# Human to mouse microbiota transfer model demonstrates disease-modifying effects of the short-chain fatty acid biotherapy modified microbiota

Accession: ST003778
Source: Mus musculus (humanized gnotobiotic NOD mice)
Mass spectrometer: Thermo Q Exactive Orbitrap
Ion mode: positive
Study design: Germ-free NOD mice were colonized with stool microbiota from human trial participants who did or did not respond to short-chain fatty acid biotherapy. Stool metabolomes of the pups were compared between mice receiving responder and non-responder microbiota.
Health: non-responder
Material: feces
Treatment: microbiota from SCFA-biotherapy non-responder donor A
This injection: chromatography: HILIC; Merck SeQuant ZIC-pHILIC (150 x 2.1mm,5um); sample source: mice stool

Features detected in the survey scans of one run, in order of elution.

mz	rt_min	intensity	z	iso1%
249.1238	11.27	1.0e6	-	-
305.1113	11.27	8.8e5	-	-
343.1978	11.28	4.1e6	-	-
245.1613	11.28	3.6e6	-	-
112.0507	11.28	2.2e6	-	-
281.1617	11.28	1.3e6	-	-
172.0972	11.28	1.1e6	-	-
114.0552	11.28	1.0e6	-	-
468.1717	11.28	1.0e6	-	-
180.0870	11.28	1.0e6	-	-
333.1154	11.30	2.1e6	-	-
238.1291	11.30	1.8e6	-	-
341.1712	11.30	1.8e6	-	-
190.0715	11.30	1.1e6	-	-
282.1085	11.30	8.6e5	-	-
158.0928	11.31	4.0e6	-	-
188.1034	11.31	4.0e6	-	-
119.0553	11.31	1.5e6	-	-
267.1097	11.31	1.4e6	-	-
353.1346	11.31	1.3e6	-	-
328.1520	11.31	1.1e6	-	-
205.0902	11.33	1.1e6	-	-
359.1582	11.34	2.6e6	-	-
333.1548	11.34	2.3e6	-	-
104.0530	11.34	2.0e6	-	-
296.0746	11.34	1.9e6	-	-
304.1389	11.34	1.8e6	-	-
157.0975	11.34	1.7e6	-	-
380.1554	11.34	1.6e6	-	-
191.1033	11.34	9.2e5	-	-
359.2407	11.34	8.8e5	-	-
336.1922	11.36	2.7e6	1	26
415.1724	11.36	1.1e6	-	-
216.0984	11.37	4.4e6	-	-
483.2461	11.37	4.0e6	1	31
236.1142	11.37	2.6e6	-	-
111.0554	11.37	1.8e6	-	-
138.0490	11.37	1.2e6	-	-
261.1813	11.39	4.6e6	-	-
277.1181	11.40	3.0e6	-	-
255.1084	11.40	1.0e6	-	-
352.1870	11.40	1.0e6	-	-
345.1318	11.40	9.0e5	-	-
344.0926	11.42	1.0e6	-	-
240.1093	11.42	8.9e5	-	-
111.0442	11.43	2.3e6	-	-
182.1028	11.43	1.4e6	-	-
159.0768	11.43	8.9e5	-	-
186.0878	11.45	1.9e6	-	-
314.1722	11.45	1.8e6	-	-
303.1689	11.45	9.0e5	-	-
316.1019	11.46	2.0e6	-	-
391.1877	11.46	1.6e6	-	-
302.1227	11.46	1.2e6	-	-
323.1239	11.46	1.1e6	-	-
245.0635	11.46	9.5e5	-	-
251.1396	11.48	3.2e6	-	-
275.1240	11.48	3.1e6	-	-
285.1578	11.48	1.8e6	-	-
180.0773	11.48	1.8e6	-	-
241.1073	11.48	1.3e6	-	-
263.0895	11.48	1.1e6	-	-
206.0666	11.48	9.8e5	-	-
219.0864	11.49	1.9e6	-	-
354.2027	11.49	1.8e6	-	-
276.1444	11.49	1.4e6	-	-
188.0562	11.49	1.2e6	-	-
231.1344	11.51	1.4e6	-	-
326.1238	11.51	8.6e5	-	-
177.0762	11.54	1.7e6	-	-
284.1336	11.54	1.4e6	-	-
358.1686	11.54	1.1e6	-	-
159.0656	11.54	1.1e6	-	-
221.0927	11.54	1.0e6	-	-
215.1396	11.54	1.0e6	-	-
335.1335	11.54	9.5e5	-	-
292.1283	11.54	9.5e5	-	-
295.1655	11.56	2.9e6	-	-
291.1062	11.56	2.2e6	-	-
344.1665	11.56	1.2e6	-	-
296.1612	11.56	1.1e6	-	-
382.1975	11.56	1.1e6	-	-
367.1507	11.57	1.4e6	-	-
358.1664	11.57	1.2e6	-	-
333.1660	11.57	1.1e6	-	-
144.9825	11.57	9.7e5	-	-
205.1186	11.57	9.0e5	-	-
225.0871	11.59	1.6e6	-	-
241.0822	11.59	1.4e6	-	-
320.1622	11.60	3.7e6	-	-
197.0927	11.60	2.0e6	-	-
245.0830	11.60	1.3e6	-	-
381.1871	11.60	1.1e6	-	-
189.1376	11.60	9.7e5	-	-
277.1038	11.60	8.6e5	-	-
293.1134	11.62	2.4e6	-	-
315.1183	11.62	2.0e6	-	-
140.0821	11.62	1.0e6	-	-
189.1418	11.62	9.9e5	-	-
367.1588	11.63	1.5e6	-	-
240.1233	11.63	1.4e6	-	-
201.1070	11.63	1.3e6	-	-
413.2187	11.63	9.4e5	-	-
252.1086	11.65	2.2e6	-	-
270.1093	11.65	1.3e6	-	-
355.1631	11.65	1.0e6	-	-
351.1546	11.65	8.8e5	-	-
251.1031	11.66	4.1e6	-	-
138.0552	11.66	3.7e6	-	-
211.1062	11.66	3.1e6	-	-
173.1290	11.66	2.4e6	-	-
316.1376	11.66	2.1e6	-	-
195.1353	11.66	8.9e5	-	-
414.2026	11.68	3.7e6	-	-
290.0866	11.68	2.0e6	-	-
291.1339	11.68	1.2e6	-	-
465.2713	11.69	9.4e5	-	-
261.1290	11.69	9.3e5	-	-
385.1723	11.69	8.8e5	-	-
177.0875	11.71	3.0e6	-	-
341.1325	11.71	2.6e6	-	-
309.1812	11.71	1.2e6	-	-
332.1330	11.71	1.2e6	-	-
368.1434	11.71	1.1e6	-	-
364.1870	11.71	9.1e5	-	-
189.0761	11.72	3.3e6	-	-
330.1158	11.72	3.2e6	-	-
379.1980	11.72	3.2e6	1	31
310.1506	11.72	3.1e6	-	-
310.1767	11.72	2.2e6	-	-
214.1080	11.72	1.8e6	-	-
285.1441	11.72	1.4e6	-	-
275.1606	11.72	1.2e6	-	-
127.0393	11.72	9.4e5	-	-
322.1763	11.72	9.1e5	-	-
299.1602	11.72	8.7e5	-	-
413.1924	11.74	2.6e6	-	-
199.0702	11.74	1.1e6	-	-
271.0926	11.74	8.9e5	-	-
382.1698	11.75	1.3e6	-	-
415.2067	11.75	1.0e6	-	-
253.0933	11.75	9.3e5	-	-
222.1341	11.77	3.2e6	-	-
214.1192	11.77	1.6e6	-	-
351.1763	11.77	1.6e6	-	-
388.1219	11.77	1.0e6	-	-
138.1029	11.77	9.8e5	-	-
207.0870	11.77	9.2e5	-	-
373.1606	11.77	8.8e5	-	-
264.1088	11.78	4.6e6	-	-
127.0505	11.78	3.0e6	-	-
213.0876	11.78	2.0e6	-	-
227.1139	11.78	1.1e6	-	-
325.1761	11.78	9.9e5	-	-
313.1033	11.78	9.9e5	-	-
175.0720	11.80	2.9e6	-	-
347.1246	11.80	2.5e6	-	-
259.1407	11.80	2.5e6	-	-
287.1371	11.80	1.9e6	1	31
349.1613	11.80	1.6e6	-	-
331.1294	11.80	1.4e6	-	-
311.1602	11.80	1.0e6	-	-
332.1649	11.81	2.7e6	-	-
247.1293	11.83	3.5e6	-	-
305.1235	11.83	1.4e6	-	-
185.0927	11.83	1.2e6	-	-
147.0768	11.84	1.5e6	-	-
381.1652	11.84	9.3e5	-	-
189.0957	11.84	9.0e5	-	-
133.1168	11.86	3.0e6	-	-
205.0825	11.86	2.9e6	-	-
301.1383	11.86	1.7e6	-	-
202.1193	11.86	1.7e6	-	-
324.1305	11.86	1.4e6	-	-
346.1116	11.86	1.2e6	-	-
348.1281	11.86	1.2e6	-	-
206.0452	11.87	2.2e6	-	-
222.0547	11.87	1.8e6	-	-
192.1237	11.87	1.5e6	-	-
358.1621	11.87	1.1e6	-	-
368.1822	11.87	1.0e6	-	-
230.1393	11.89	3.5e6	1	18
313.1532	11.89	2.5e6	-	-
319.1505	11.89	1.5e6	-	-
281.1501	11.90	3.6e6	1	19
228.0985	11.92	3.0e6	-	-
258.1339	11.92	2.2e6	-	-
174.1130	11.94	3.2e6	-	-
323.1603	11.94	2.2e6	-	-
238.0715	11.95	3.5e6	-	-
240.0732	11.95	1.5e6	-	-
272.1353	11.95	1.2e6	-	-
321.1669	11.95	1.2e6	-	-
336.0672	11.97	1.9e6	-	-
427.1831	11.97	1.1e6	-	-
253.0819	11.97	9.8e5	-	-
212.1289	11.97	9.2e5	-	-
224.0559	11.98	1.2e6	-	-
434.1662	11.98	1.1e6	-	-
217.0909	12.00	2.2e6	-	-
317.1603	12.00	1.4e6	-	-
305.1714	12.00	8.6e5	-	-
288.2039	12.01	2.5e6	-	-
329.0845	12.01	1.5e6	-	-
255.1080	12.01	8.7e5	-	-
293.1497	12.01	8.6e5	-	-
173.0426	12.03	4.3e6	-	-
308.1350	12.03	3.8e6	-	-
217.1553	12.03	1.9e6	-	-
292.1034	12.04	3.1e6	-	-
213.1239	12.04	2.8e6	-	-
285.0546	12.04	2.5e6	-	-
144.0771	12.04	2.0e6	-	-
243.1074	12.04	2.0e6	-	-
304.1030	12.04	9.9e5	-	-
234.0437	12.04	9.2e5	-	-
170.0929	12.06	2.5e6	-	-
276.0709	12.06	1.6e6	-	-
185.0564	12.07	1.5e6	-	-
264.1449	12.07	1.3e6	-	-
401.2039	12.07	1.2e6	-	-
366.1306	12.07	8.9e5	-	-
187.0720	12.09	2.9e6	-	-
168.0660	12.09	2.9e6	-	-
104.0708	12.09	2.3e6	-	-
184.1085	12.09	1.6e6	-	-
204.0983	12.09	1.4e6	-	-
225.0742	12.09	1.2e6	-	-
307.0967	12.09	1.1e6	-	-
344.1471	12.09	9.3e5	-	-
300.1205	12.09	8.6e5	-	-
499.2037	12.10	1.1e6	-	-
290.1794	12.10	1.0e6	-	-
289.1398	12.12	1.4e6	-	-
204.1237	12.13	4.0e6	-	-
368.2181	12.13	1.2e6	-	-
325.1011	12.15	3.8e6	1	16
242.1141	12.15	3.0e6	-	-
401.1672	12.15	1.3e6	-	-
385.1237	12.15	1.2e6	-	-
247.0795	12.15	1.1e6	-	-
235.1078	12.15	9.9e5	-	-
301.1526	12.15	8.8e5	-	-
319.1331	12.16	2.0e6	-	-
260.1974	12.16	1.7e6	-	-
364.1438	12.16	9.7e5	-	-
279.1326	12.18	1.6e6	-	-
287.1607	12.18	1.3e6	-	-
141.0662	12.19	4.0e6	-	-
164.0459	12.19	1.4e6	-	-
374.0413	12.19	1.4e6	-	-
240.1432	12.19	1.2e6	-	-
312.1074	12.19	1.0e6	-	-
385.1605	12.19	9.6e5	-	-
391.1819	12.19	9.0e5	-	-
317.1713	12.19	8.7e5	-	-
330.1541	12.21	4.0e6	-	-
203.1032	12.21	3.8e6	-	-
271.1411	12.21	2.3e6	-	-
196.0610	12.21	2.0e6	-	-
228.0333	12.21	1.9e6	-	-
181.0977	12.22	1.7e6	-	-
316.1517	12.22	1.0e6	-	-
406.1018	12.24	4.5e6	1	19
304.1525	12.24	3.8e6	-	-
404.1658	12.24	9.9e5	-	-
262.1491	12.24	9.3e5	-	-
346.1614	12.25	2.8e6	-	-
411.0574	12.25	1.8e6	-	-
341.1465	12.25	1.4e6	-	-
203.1396	12.25	1.2e6	-	-
332.1708	12.25	9.8e5	-	-
397.1364	12.27	4.0e6	1	27
388.2558	12.28	1.4e6	-	-
280.1044	12.28	1.3e6	-	-
263.1123	12.28	1.2e6	-	-
317.0841	12.28	1.1e6	-	-
383.0432	12.28	9.6e5	-	-
336.1648	12.30	1.8e6	-	-
222.0770	12.30	1.3e6	-	-
411.1384	12.30	1.2e6	-	-
387.1081	12.30	1.2e6	-	-
394.1977	12.30	1.0e6	-	-
223.1084	12.30	8.6e5	-	-
318.0813	12.32	4.3e6	-	-
291.1554	12.32	3.5e6	-	-
399.1774	12.32	1.8e6	1	33
374.2390	12.32	1.3e6	-	-
381.1658	12.32	1.1e6	-	-
320.1343	12.33	3.1e6	-	-
274.1404	12.33	2.8e6	-	-
290.1544	12.33	1.8e6	-	-
254.1504	12.33	1.7e6	-	-
194.1030	12.33	1.6e6	-	-
425.1768	12.33	1.4e6	-	-
295.0918	12.33	1.1e6	-	-
410.1676	12.35	2.6e6	-	-
447.1589	12.35	1.5e6	-	-
240.1081	12.35	1.3e6	-	-
284.1249	12.35	1.2e6	-	-
187.0585	12.35	9.6e5	-	-
357.1788	12.36	3.5e6	-	-
371.1434	12.36	2.2e6	-	-
224.1287	12.36	2.1e6	-	-
360.1648	12.36	1.8e6	-	-
384.2131	12.36	1.2e6	-	-
368.1433	12.36	1.1e6	-	-
375.2358	12.36	1.0e6	-	-
345.1297	12.36	9.5e5	-	-
247.1407	12.36	9.4e5	-	-
310.1289	12.36	9.1e5	-	-
256.0935	12.38	3.6e6	-	-
269.1499	12.38	1.8e6	-	-
349.1105	12.38	1.1e6	-	-
321.1152	12.38	9.9e5	-	-
250.1293	12.38	8.7e5	-	-
288.1916	12.39	1.4e6	-	-
354.2028	12.39	1.2e6	-	-
202.0714	12.41	4.6e6	-	-
254.1239	12.41	1.0e6	-	-
211.1060	12.42	3.3e6	-	-
409.1815	12.42	1.4e6	-	-
266.1243	12.42	1.1e6	-	-
248.1496	12.42	9.1e5	-	-
282.1083	12.42	8.6e5	-	-
206.0664	12.44	2.4e6	-	-
216.1235	12.44	2.0e6	-	-
262.0925	12.44	1.4e6	-	-
291.1194	12.44	1.3e6	-	-
208.1185	12.44	1.2e6	-	-
314.1718	12.44	1.2e6	-	-
231.1707	12.44	9.7e5	-	-
210.0628	12.44	8.7e5	-	-
148.0971	12.45	4.0e6	-	-
134.0814	12.45	2.7e6	-	-
413.1553	12.45	2.0e6	-	-
402.2399	12.45	1.9e6	-	-
174.0392	12.45	1.3e6	-	-
203.0533	12.45	1.0e6	-	-
328.1389	12.47	1.2e6	-	-
295.1282	12.47	9.5e5	-	-
302.0857	12.47	9.5e5	-	-
152.0571	12.48	3.8e6	-	-
343.1628	12.48	3.7e6	-	-
258.1339	12.48	3.1e6	-	-
329.1831	12.48	2.4e6	-	-
253.1551	12.48	2.3e6	-	-
351.2507	12.48	1.1e6	-	-
342.1397	12.50	3.9e6	-	-
299.1215	12.50	2.1e6	-	-
426.2431	12.50	1.2e6	-	-
225.1346	12.50	1.1e6	-	-
188.1032	12.50	9.0e5	-	-
240.1233	12.51	4.1e6	-	-
222.1341	12.51	3.3e6	-	-
366.1305	12.51	1.0e6	-	-
199.0707	12.51	8.8e5	-	-
407.1662	12.53	2.6e6	-	-
116.0374	12.53	2.5e6	-	-
171.1131	12.53	2.5e6	-	-
702.4966	12.53	1.0e6	-	-
401.2144	12.53	9.3e5	-	-
187.1083	12.53	8.6e5	-	-
363.1769	12.54	2.2e6	-	-
234.1452	12.54	1.9e6	-	-
348.0989	12.54	1.2e6	-	-
245.1500	12.56	1.1e6	-	-
273.0019	12.57	2.0e6	-	-
173.0925	12.57	1.4e6	-	-
361.1480	12.57	1.1e6	-	-
265.9992	12.57	9.3e5	-	-
116.0512	12.59	1.5e6	-	-
433.0393	12.59	1.0e6	-	-
116.0386	12.60	3.8e6	-	-
162.0553	12.60	3.2e6	-	-
224.0556	12.60	2.6e6	-	-
246.0375	12.60	2.5e6	-	-
405.1360	12.60	2.2e6	-	-
327.1578	12.62	3.3e6	-	-
200.1763	12.62	2.9e6	-	-
160.0349	12.62	2.2e6	-	-
427.2448	12.62	1.4e6	-	-
359.1615	12.62	1.2e6	-	-
384.1566	12.62	1.2e6	-	-
217.1549	12.62	1.1e6	-	-
342.2387	12.62	9.8e5	-	-
259.1656	12.63	1.4e6	-	-
306.0811	12.63	1.4e6	-	-
381.1656	12.63	1.4e6	-	-
157.0974	12.63	1.0e6	-	-
306.1384	12.63	9.1e5	-	-
475.3262	12.65	4.2e6	1	29
268.0930	12.65	3.3e6	-	-
310.1499	12.65	1.5e6	-	-
333.1786	12.66	3.7e6	-	-
176.1285	12.66	2.7e6	-	-
374.1560	12.66	1.0e6	-	-
200.0275	12.68	3.1e6	-	-
339.1190	12.68	1.2e6	-	-
240.1344	12.68	1.0e6	-	-
